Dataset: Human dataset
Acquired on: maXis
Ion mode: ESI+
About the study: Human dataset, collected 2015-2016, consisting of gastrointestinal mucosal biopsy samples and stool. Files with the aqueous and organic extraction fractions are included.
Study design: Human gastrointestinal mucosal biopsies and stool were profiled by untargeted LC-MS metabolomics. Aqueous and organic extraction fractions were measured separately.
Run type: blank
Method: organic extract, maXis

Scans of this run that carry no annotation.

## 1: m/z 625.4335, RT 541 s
<mz>622.027</mz><i>100</i>, <mz>623.030</mz><i>35</i>, <mz>540.004</mz><i>17</i>, <mz>558.014</mz><i>7</i>, <mz>477.989</mz><i>6</i>, <mz>541.009</mz><i>5</i>, <mz>455.987</mz><i>5</i>, <mz>393.969</mz><i>4</i>, <mz>475.991</mz><i>4</i>, <mz>331.952</mz><i>4</i>, <mz>413.973</mz><i>4</i>, <mz>415.973</mz><i>3</i>, <mz>289.943</mz><i>3</i>, <mz>478.991</mz><i>3</i>

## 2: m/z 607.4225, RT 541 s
<mz>310.159</mz><i>100</i>, <mz>170.001</mz><i>68</i>, <mz>188.013</mz><i>59</i>, <mz>311.166</mz><i>57</i>, <mz>184.019</mz><i>56</i>, <mz>198.032</mz><i>52</i>, <mz>347.185</mz><i>51</i>, <mz>329.178</mz><i>45</i>, <mz>308.142</mz><i>43</i>, <mz>141.969</mz><i>41</i>, <mz>312.169</mz><i>34</i>, <mz>159.978</mz><i>32</i>, <mz>348.189</mz><i>32</i>, <mz>113.976</mz><i>29</i>

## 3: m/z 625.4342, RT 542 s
<mz>622.028</mz><i>100</i>, <mz>623.031</mz><i>38</i>, <mz>540.005</mz><i>15</i>, <mz>477.989</mz><i>7</i>, <mz>558.015</mz><i>5</i>, <mz>393.971</mz><i>4</i>, <mz>541.010</mz><i>4</i>, <mz>475.992</mz><i>4</i>, <mz>455.988</mz><i>3</i>, <mz>413.975</mz><i>3</i>, <mz>331.955</mz><i>3</i>, <mz>478.991</mz><i>2</i>, <mz>289.941</mz><i>2</i>, <mz>476.991</mz><i>2</i>

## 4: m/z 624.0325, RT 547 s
<mz>622.029</mz><i>100</i>, <mz>540.006</mz><i>13</i>, <mz>477.989</mz><i>6</i>, <mz>393.968</mz><i>4</i>, <mz>475.992</mz><i>4</i>, <mz>558.015</mz><i>4</i>, <mz>455.985</mz><i>3</i>, <mz>413.977</mz><i>2</i>, <mz>415.971</mz><i>2</i>, <mz>331.953</mz><i>2</i>, <mz>624.031</mz><i>2</i>

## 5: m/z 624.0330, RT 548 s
<mz>622.029</mz><i>100</i>, <mz>540.005</mz><i>12</i>, <mz>477.988</mz><i>5</i>, <mz>558.015</mz><i>4</i>, <mz>393.969</mz><i>4</i>, <mz>475.991</mz><i>3</i>, <mz>624.033</mz><i>3</i>, <mz>455.986</mz><i>3</i>, <mz>413.977</mz><i>2</i>, <mz>331.953</mz><i>2</i>

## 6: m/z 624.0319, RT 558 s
<mz>622.029</mz><i>100</i>, <mz>540.004</mz><i>14</i>, <mz>477.987</mz><i>5</i>, <mz>558.017</mz><i>5</i>, <mz>475.994</mz><i>4</i>, <mz>624.033</mz><i>3</i>, <mz>393.971</mz><i>3</i>, <mz>415.971</mz><i>3</i>, <mz>455.986</mz><i>3</i>, <mz>331.953</mz><i>3</i>, <mz>413.976</mz><i>2</i>

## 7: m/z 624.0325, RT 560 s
<mz>622.029</mz><i>100</i>, <mz>540.006</mz><i>14</i>, <mz>477.989</mz><i>6</i>, <mz>475.993</mz><i>5</i>, <mz>558.017</mz><i>4</i>, <mz>393.970</mz><i>4</i>, <mz>455.986</mz><i>4</i>, <mz>624.034</mz><i>3</i>, <mz>331.954</mz><i>3</i>, <mz>415.972</mz><i>2</i>, <mz>413.976</mz><i>2</i>

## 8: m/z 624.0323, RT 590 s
<mz>622.029</mz><i>100</i>, <mz>540.005</mz><i>14</i>, <mz>477.987</mz><i>7</i>, <mz>558.016</mz><i>6</i>, <mz>393.970</mz><i>5</i>, <mz>475.992</mz><i>4</i>, <mz>455.986</mz><i>3</i>, <mz>331.953</mz><i>3</i>, <mz>413.975</mz><i>3</i>, <mz>624.034</mz><i>3</i>, <mz>415.972</mz><i>2</i>, <mz>541.009</mz><i>2</i>

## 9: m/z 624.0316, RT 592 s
<mz>622.028</mz><i>100</i>, <mz>540.005</mz><i>16</i>, <mz>477.989</mz><i>6</i>, <mz>558.015</mz><i>4</i>, <mz>393.971</mz><i>4</i>, <mz>455.986</mz><i>3</i>, <mz>624.032</mz><i>3</i>, <mz>475.992</mz><i>3</i>, <mz>331.954</mz><i>3</i>, <mz>413.975</mz><i>2</i>, <mz>415.971</mz><i>2</i>

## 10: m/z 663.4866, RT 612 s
<mz>622.027</mz><i>100</i>, <mz>184.016</mz><i>22</i>, <mz>357.208</mz><i>15</i>, <mz>338.194</mz><i>15</i>, <mz>142.009</mz><i>13</i>, <mz>264.158</mz><i>12</i>, <mz>339.190</mz><i>11</i>, <mz>188.013</mz><i>11</i>, <mz>189.021</mz><i>11</i>, <mz>167.992</mz><i>10</i>, <mz>375.221</mz><i>10</i>, <mz>408.937</mz><i>10</i>, <mz>142.942</mz><i>9</i>, <mz>295.964</mz><i>9</i>

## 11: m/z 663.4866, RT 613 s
<mz>622.026</mz><i>100</i>, <mz>338.186</mz><i>36</i>, <mz>357.208</mz><i>21</i>, <mz>188.016</mz><i>20</i>, <mz>169.999</mz><i>17</i>, <mz>336.182</mz><i>17</i>, <mz>184.037</mz><i>15</i>, <mz>270.101</mz><i>12</i>, <mz>347.011</mz><i>12</i>, <mz>375.213</mz><i>12</i>, <mz>113.975</mz><i>12</i>, <mz>184.068</mz><i>12</i>, <mz>129.968</mz><i>11</i>, <mz>238.126</mz><i>11</i>

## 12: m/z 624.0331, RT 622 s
<mz>622.029</mz><i>100</i>, <mz>540.005</mz><i>14</i>, <mz>477.989</mz><i>6</i>, <mz>393.969</mz><i>5</i>, <mz>558.018</mz><i>5</i>, <mz>455.986</mz><i>3</i>, <mz>475.991</mz><i>3</i>, <mz>624.031</mz><i>2</i>, <mz>415.971</mz><i>2</i>, <mz>331.953</mz><i>2</i>, <mz>413.976</mz><i>2</i>, <mz>541.009</mz><i>2</i>
